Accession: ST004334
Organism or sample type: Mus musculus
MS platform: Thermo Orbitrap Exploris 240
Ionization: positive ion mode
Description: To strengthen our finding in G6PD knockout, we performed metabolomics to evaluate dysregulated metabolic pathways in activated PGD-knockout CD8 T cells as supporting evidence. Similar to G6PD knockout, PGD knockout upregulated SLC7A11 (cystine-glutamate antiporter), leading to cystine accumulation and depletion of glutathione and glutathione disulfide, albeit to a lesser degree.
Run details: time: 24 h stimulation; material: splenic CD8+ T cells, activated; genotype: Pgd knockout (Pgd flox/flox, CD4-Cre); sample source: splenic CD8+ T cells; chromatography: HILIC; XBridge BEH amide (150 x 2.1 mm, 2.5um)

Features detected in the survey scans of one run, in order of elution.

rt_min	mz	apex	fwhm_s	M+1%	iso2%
8.93	174.014	6.0e5	9	-	-
8.93	669.205	1.4e5	30	37	-
8.93	245.124	9.3e4	17	-	-
8.93	168.006	9.2e4	13	-	-
8.93	734.148	5.3e4	14	27	-
8.93	180.077	4.3e4	15	-	-
8.93	490.152	4.0e4	17	-	-
8.93	420.332	3.8e4	97	-	-
8.93	187.071	3.2e4	10	-	-
8.95	202.078	5.8e5	39	-	-
8.95	454.081	2.2e5	22	16	-
8.95	212.149	8.3e4	58	-	-
8.95	605.106	6.1e4	19	29	-
8.95	643.061	3.3e4	24	-	-
8.96	326.041	3.5e4	30	-	-
8.98	627.087	1.1e5	27	26	-
8.98	189.988	9.5e4	25	-	-
9.00	341.012	7.2e4	29	16	-
9.00	235.913	3.5e4	37	-	-
9.01	325.038	3.1e5	32	-	-
9.01	157.133	1.9e5	14	-	-
9.01	139.123	1.4e5	5	-	-
9.03	267.059	1.1e5	15	10	-
9.07	283.126	1.7e5	36	-	-
9.07	262.038	4.7e4	39	-	-
9.13	132.105	2.0e5	23	-	-
9.13	449.337	7.1e4	64	-	-
9.15	158.154	2.3e5	12	10	-
9.17	138.992	3.6e4	37	-	-
9.19	234.170	5.3e4	10	-	-
9.24	150.061	3.7e4	4	-	-
9.26	154.084	2.9e5	17	-	-
9.27	202.078	5.5e5	10	-	-
9.29	176.066	4.3e5	17	6	-
9.29	305.108	7.3e4	29	-	-
9.29	239.001	5.6e4	43	-	-
9.31	122.081	7.0e4	44	-	-
9.31	324.158	4.4e4	39	-	-
9.33	285.178	2.0e5	20	-	-
9.33	324.110	1.7e5	23	-	-
